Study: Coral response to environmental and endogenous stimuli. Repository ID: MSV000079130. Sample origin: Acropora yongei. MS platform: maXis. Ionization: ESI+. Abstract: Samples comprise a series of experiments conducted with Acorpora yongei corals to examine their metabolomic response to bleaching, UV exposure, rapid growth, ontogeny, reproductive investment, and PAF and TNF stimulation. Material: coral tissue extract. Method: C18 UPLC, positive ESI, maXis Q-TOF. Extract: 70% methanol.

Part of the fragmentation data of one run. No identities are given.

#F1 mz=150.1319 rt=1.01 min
strong (>30%): 134.097 135.105
medium (5-30%): 91.057 97.993 108.082 116.934 120.080 124.073 134.943 136.111 138.087 138.961 148.113 150.130
weak (<5%): 107.071 121.083

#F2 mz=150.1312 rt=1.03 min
strong (>30%): 120.079 134.096 135.104
medium (5-30%): 91.065 107.077 121.083 134.939 136.104 150.128
weak (<5%): 121.039 134.119 135.993

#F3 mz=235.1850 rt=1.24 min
strong (>30%): 116.931 168.921 200.927 200.957 212.925
medium (5-30%): 107.052 127.935 134.904 134.994 140.920 152.928 155.925 166.928 170.958 172.991 176.934 182.941 199.914 203.938 216.920 216.951 218.932

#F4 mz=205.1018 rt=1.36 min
strong (>30%): 115.056 118.066 143.076
medium (5-30%): 91.059 101.951 107.942 117.060 120.067 127.052 130.063 132.080 144.082 145.075 146.061 147.064 160.075 160.948 164.979 170.963 171.063 174.990 176.979

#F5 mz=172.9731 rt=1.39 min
strong (>30%): 138.953 142.988 156.963
medium (5-30%): 88.952 108.959 109.101 110.852 112.951 114.967 115.967 116.931 118.927 125.112 126.976 128.021 133.980 134.943 136.937 143.040 150.912 154.928 157.965

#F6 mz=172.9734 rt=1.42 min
strong (>30%): 115.968 116.931 133.978 138.952 142.984 152.954 156.962
medium (5-30%): 88.954 97.993 106.961 121.030 124.974 128.943 130.965 134.942 135.947 136.934 153.951 154.955 157.018 165.059 170.963

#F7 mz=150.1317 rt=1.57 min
strong (>30%): 134.097 135.105
medium (5-30%): 93.070 102.913 106.066 107.075 108.078 117.070 120.083 122.094 123.088 134.943 136.106 140.955 146.102 150.131
weak (<5%): 118.071 136.030

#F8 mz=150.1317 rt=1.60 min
strong (>30%): 134.097 135.105
medium (5-30%): 95.072 107.077 109.086 116.938 117.057 120.082 121.083 122.103 134.944 136.051 136.107 150.129
weak (<5%): 133.077

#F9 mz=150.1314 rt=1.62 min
strong (>30%): 120.080 134.097 135.104
medium (5-30%): 98.980 107.075 116.983 119.070 134.944 135.135 136.108 147.107 148.118
weak (<5%): 117.091

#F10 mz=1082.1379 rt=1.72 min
strong (>30%): 144.083 161.108
medium (5-30%): 117.063 129.896 143.071 145.088 146.059 162.111 164.078 663.718 901.993 922.042 923.016 938.711 981.847 1005.932
weak (<5%): 665.934 883.028 1058.919 1062.919

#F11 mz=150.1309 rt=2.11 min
strong (>30%): 134.096 135.105
medium (5-30%): 93.070 97.944 110.973 116.934 118.064 119.074 120.082 121.087 135.034 136.108 136.995
weak (<5%): 115.927

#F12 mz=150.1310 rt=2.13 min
strong (>30%): 134.097 135.105
medium (5-30%): 95.070 97.955 105.071 106.062 116.936 118.060 120.081 136.107 136.911 137.111 147.970 150.128
weak (<5%): 134.941 136.081 136.144
